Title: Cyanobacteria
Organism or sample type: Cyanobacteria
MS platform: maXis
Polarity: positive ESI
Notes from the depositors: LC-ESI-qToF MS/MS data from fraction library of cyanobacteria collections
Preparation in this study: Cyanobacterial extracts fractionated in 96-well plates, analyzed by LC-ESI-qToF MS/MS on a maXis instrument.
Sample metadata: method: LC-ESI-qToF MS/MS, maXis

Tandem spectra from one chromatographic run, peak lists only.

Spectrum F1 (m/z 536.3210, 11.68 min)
122.093,28 129.989,44 157.053,31 226.949,84 254.295,38 265.958,77 268.966,31 282.318,41 284.294,28 319.797,37 326.354,31 382.433,35 473.105,30 502.356,35 504.348,39 517.460,29 519.472,30 529.032,30 531.369,41 532.352,31 533.291,29 533.364,30 533.578,100 534.296,54 534.337,30 534.382,42 534.578,57 536.327,45

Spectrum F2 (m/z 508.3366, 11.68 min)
118.050,30 184.895,34 226.950,39 254.304,26 256.260,25 268.963,25 270.303,28 271.160,30 284.325,23 364.075,26 371.167,40 382.215,39 392.194,33 409.212,28 437.251,37 438.237,25 441.297,100 447.286,28 469.152,24 469.331,52 471.107,29 476.274,35 479.254,28 505.548,36 506.285,32 506.334,25 506.549,77 506.724,44

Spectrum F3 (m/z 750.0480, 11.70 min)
226.952,2 362.923,1 439.269,1 447.915,1 523.202,1 655.313,2 656.310,1 683.435,1 693.343,4 694.353,3 695.346,2 696.356,1 709.379,100 710.382,48 711.376,53 712.381,20 713.380,4 746.843,1 747.847,4 748.530,1

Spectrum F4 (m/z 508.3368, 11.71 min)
173.080,18 191.830,21 199.128,17 226.243,17 227.259,21 255.289,19 256.266,21 282.313,34 284.293,19 317.147,19 409.211,21 441.294,80 441.337,20 442.309,23 453.189,17 459.114,19 464.079,18 466.503,18 469.326,35 473.411,20 492.546,21 499.358,21 505.540,100 506.333,28 506.538,30 506.577,45 506.790,18 508.330,27

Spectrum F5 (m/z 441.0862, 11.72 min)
95.081,22 144.143,26 158.082,37 158.964,36 199.165,25 214.233,36 252.884,31 299.160,26 301.084,33 301.160,25 315.148,27 317.207,30 319.228,25 353.108,28 371.180,31 373.146,26 384.308,24 399.246,28 435.981,32 437.236,38 438.237,95 438.324,24 438.464,58 438.503,61 439.243,100 439.315,28 439.496,55

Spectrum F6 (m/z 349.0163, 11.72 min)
180.104,31 218.168,34 219.181,50 221.998,50 231.758,36 249.135,37 281.038,39 302.114,36 346.162,36 347.129,61 347.168,100 347.225,39 347.265,44

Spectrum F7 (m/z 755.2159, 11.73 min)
158.963,2 207.101,2 226.954,3 265.963,3 319.224,2 387.210,2 401.945,2 412.359,2 424.235,2 430.908,2 439.287,2 457.324,2 632.420,2 646.483,2 654.325,2 655.318,2 694.352,5 695.350,7 696.340,3 696.419,2 709.378,4 710.383,33 711.377,100 711.527,3 712.380,38 713.384,15 714.385,3 752.407,2

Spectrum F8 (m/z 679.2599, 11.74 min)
105.010,100 164.076,65 173.080,68 181.086,59 186.085,60 226.955,87 240.143,59 269.010,60 284.844,59 323.094,59 336.933,69 363.931,64 367.131,60 385.182,78 404.919,62 406.952,60 406.980,60 422.208,58 455.217,59 473.845,65 474.964,68 515.901,76 609.427,63 613.352,72 675.562,65 676.124,59 677.395,85 677.498,85

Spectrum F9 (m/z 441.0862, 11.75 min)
129.989,33 159.110,32 171.065,41 214.213,50 238.951,54 258.140,29 265.960,27 275.111,32 305.149,32 315.092,27 326.358,31 351.201,27 371.160,46 372.174,26 400.272,41 406.203,39 438.245,64 438.506,100 439.142,37 439.187,22 439.224,59 439.256,44 439.338,61 439.488,59 439.529,29

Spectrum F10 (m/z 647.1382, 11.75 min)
131.995,35 137.062,43 139.076,38 158.027,38 159.975,38 165.055,44 167.071,47 193.054,46 194.064,44 211.056,61 213.066,36 347.177,36 362.926,53 363.181,59 368.131,43 379.924,40 423.190,49 444.862,41 511.926,39 535.316,100 536.323,85 537.340,55 583.528,38 587.428,38 643.369,37 645.378,48 645.500,64 645.538,86

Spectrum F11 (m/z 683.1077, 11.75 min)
150.123,30 178.088,25 194.031,24 209.079,39 226.950,54 239.971,35 247.139,27 265.969,28 303.154,23 309.139,25 362.931,49 395.263,24 429.086,48 430.916,32 477.966,32 498.893,24 509.250,24 551.323,29 613.348,41 614.796,31 617.503,25 617.859,33 626.920,27 653.151,26 664.457,26 679.458,41 679.580,100 680.586,35

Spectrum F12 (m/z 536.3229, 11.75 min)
129.986,25 158.160,30 195.186,34 197.973,30 237.225,25 265.962,56 273.796,27 282.318,25 284.294,86 368.378,30 370.162,27 401.938,26 430.914,25 453.191,30 458.958,30 462.226,28 468.296,33 469.291,25 470.331,26 520.581,30 532.865,25 533.351,49 533.443,27 533.577,100 534.232,27 534.442,32 534.573,57 536.330,57

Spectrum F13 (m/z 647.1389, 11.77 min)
107.966,17 108.086,10 153.061,11 211.063,29 226.951,26 229.072,19 242.930,13 263.159,12 265.995,11 310.979,10 362.922,15 369.305,11 379.928,16 405.191,11 423.201,12 424.201,20 425.216,12 430.914,16 447.894,13 475.300,15 514.798,11 535.327,100 536.326,40 537.330,22 612.459,11 643.358,14 645.501,13 645.548,16

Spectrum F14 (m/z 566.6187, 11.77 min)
90.980,9 136.118,13 158.965,73 164.109,10 170.192,13 199.995,9 226.253,9 226.951,100 228.961,9 282.316,16 284.321,9 294.941,38 295.951,10 296.335,9 333.301,10 362.925,62 430.914,53 444.270,10 498.899,16 498.913,20 510.562,20 520.567,11 521.603,11 523.564,12 563.838,11 564.494,14 564.641,9 566.619,30

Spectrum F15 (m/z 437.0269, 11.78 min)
123.941,58 137.078,57 187.064,49 197.979,66 200.014,69 204.099,69 243.122,53 252.871,39 265.956,68 273.042,76 288.116,66 292.238,49 295.223,68 367.124,58 367.227,49 371.167,61 371.208,47 393.228,61 404.980,69 422.365,65 434.284,100 435.232,57 435.285,54 435.327,72

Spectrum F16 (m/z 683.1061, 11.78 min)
100.055,31 158.966,49 207.034,31 217.077,39 226.951,58 277.208,38 285.144,32 287.015,34 297.289,37 325.080,32 337.149,37 355.064,42 439.266,35 480.995,32 550.743,38 600.886,31 613.337,34 640.504,48 677.762,32 679.480,46 679.539,38 679.588,100 680.585,66 680.698,37 681.228,43 681.413,49 681.547,46 681.583,53

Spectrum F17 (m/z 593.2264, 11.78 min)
173.078,82 214.146,48 226.954,60 243.122,55 243.946,48 259.113,44 284.298,44 296.335,44 309.241,67 320.865,44 331.013,49 362.911,40 373.154,39 375.939,54 430.139,46 430.919,39 434.255,39 455.286,39 456.327,42 458.792,42 493.343,56 503.294,53 507.191,40 521.567,47 522.562,47 525.288,70 591.379,100 591.493,85

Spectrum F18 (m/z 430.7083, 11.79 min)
74.952,4 147.982,4 156.143,6 158.962,17 193.075,4 195.118,4 226.951,100 227.953,8 310.291,5 311.292,10 312.293,3 362.928,9 365.131,5 393.297,5 394.273,4 415.244,5 428.281,9 428.376,8 429.168,4

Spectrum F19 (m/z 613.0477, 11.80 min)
135.007,48 156.076,45 183.137,45 184.889,40 243.948,51 251.197,41 255.233,100 284.263,65 287.272,43 291.142,41 300.062,40 310.340,40 311.928,53 340.096,43 356.098,46 369.253,43 377.177,43 387.211,49 390.917,54 425.305,41 441.370,52 501.098,48 514.895,48 544.366,60 594.145,44 600.571,53 611.338,53 611.373,50

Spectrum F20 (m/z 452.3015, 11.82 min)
150.025,79 190.089,66 248.903,70 270.980,74 285.116,85 297.112,81 349.192,83 371.156,66 375.189,74 413.251,81 449.202,77 449.291,74 450.283,100 450.384,83 450.506,74

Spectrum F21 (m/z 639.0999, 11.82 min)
122.100,34 129.988,64 155.069,35 158.965,34 161.023,43 163.083,37 191.075,41 207.066,40 210.078,36 225.074,42 226.949,89 253.073,64 276.194,37 283.263,100 294.943,36 356.252,32 362.932,73 375.367,40 436.945,32 514.828,33 569.307,75 570.311,71 571.315,63 573.402,45 583.891,34 602.670,32 637.031,42 637.505,36

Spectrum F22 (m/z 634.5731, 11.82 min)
90.978,10 158.965,26 163.055,10 185.163,10 221.112,9 226.951,68 235.132,22 247.241,11 263.154,13 282.323,12 294.938,15 302.851,10 331.174,10 339.351,10 362.925,41 364.943,9 401.937,11 430.912,100 431.912,13 481.198,9 498.900,16 501.276,9 566.872,11 569.316,24 631.248,15 631.435,9 631.573,20 632.580,13

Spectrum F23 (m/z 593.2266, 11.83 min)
155.075,31 158.964,24 163.078,25 173.078,27 189.084,25 200.864,27 218.921,23 230.124,23 234.175,23 243.932,21 273.143,26 279.235,27 282.316,36 296.299,33 309.240,35 310.249,26 316.977,23 321.892,22 377.015,24 430.922,25 455.307,31 456.836,25 507.580,23 509.271,21 525.287,100 528.327,22 590.352,22 591.349,28

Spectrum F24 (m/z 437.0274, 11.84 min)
135.079,41 162.999,43 184.881,40 186.207,43 197.970,100 225.131,63 231.013,57 285.123,38 289.160,38 301.969,45 303.982,37 305.201,39 320.874,49 321.857,39 328.301,54 368.077,49 371.158,88 434.198,43 434.285,33 434.735,57 434.972,40 435.121,32 435.224,28 435.256,88 435.304,43 435.337,51

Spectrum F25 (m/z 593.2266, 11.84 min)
129.125,56 130.986,58 155.069,69 177.170,68 184.887,53 201.062,79 252.872,61 256.926,55 259.280,58 263.158,70 282.323,92 309.242,66 325.061,100 354.887,55 365.044,57 392.931,58 401.945,62 407.185,55 456.849,68 459.887,56 478.958,53 525.287,91 527.340,61 538.586,78 553.595,64 573.427,56 590.426,53 591.491,90

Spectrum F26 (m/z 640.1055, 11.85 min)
108.083,58 122.103,60 186.082,55 207.062,53 209.083,59 219.101,70 226.952,100 227.128,52 237.226,64 251.232,57 253.067,85 283.264,51 298.999,57 309.135,73 376.208,64 378.927,56 439.262,57 485.281,51 520.575,51 551.396,59 553.278,57 569.319,99 606.400,49 617.892,52 628.948,53 630.946,60 637.383,85 638.480,97

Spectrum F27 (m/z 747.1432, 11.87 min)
205.087,2 223.095,1 226.953,2 233.081,2 251.092,5 252.095,1 269.104,1 270.100,1 447.899,1 575.356,1 576.362,1 635.374,1 636.383,1 653.315,3 687.478,3 688.475,2 693.347,5 694.353,3 695.354,1 709.378,100 710.380,33 711.379,22 743.523,2 744.432,1 744.538,2 745.535,2

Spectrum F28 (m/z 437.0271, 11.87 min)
107.972,55 122.096,56 127.114,70 129.986,48 163.019,48 164.109,42 184.887,53 185.887,45 188.988,43 226.968,58 272.089,75 273.111,49 283.020,44 311.298,40 367.154,65 369.227,49 369.254,48 371.164,37 375.194,70 434.260,76 434.291,100 434.424,39 435.224,78 435.295,45

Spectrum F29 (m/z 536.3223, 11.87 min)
159.972,29 162.941,27 173.078,25 226.949,59 254.285,28 265.962,51 266.982,23 267.756,25 270.322,39 282.314,39 284.294,41 284.338,25 287.069,27 294.323,24 301.209,26 318.787,25 371.176,24 401.945,26 430.931,27 471.803,24 489.279,26 492.546,61 494.533,28 521.579,26 533.399,36 533.572,100 534.576,77 536.330,39

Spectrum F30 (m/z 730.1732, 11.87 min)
158.963,27 226.955,38 248.129,20 254.076,10 255.108,12 265.963,10 294.130,18 319.224,13 336.918,10 364.854,14 371.023,10 391.278,32 430.914,22 477.314,25 479.246,10 594.496,14 641.423,11 645.436,10 662.485,10 665.008,10 685.439,22 685.487,12 686.428,12 727.457,100 727.594,16 728.003,36 728.461,70 728.608,17
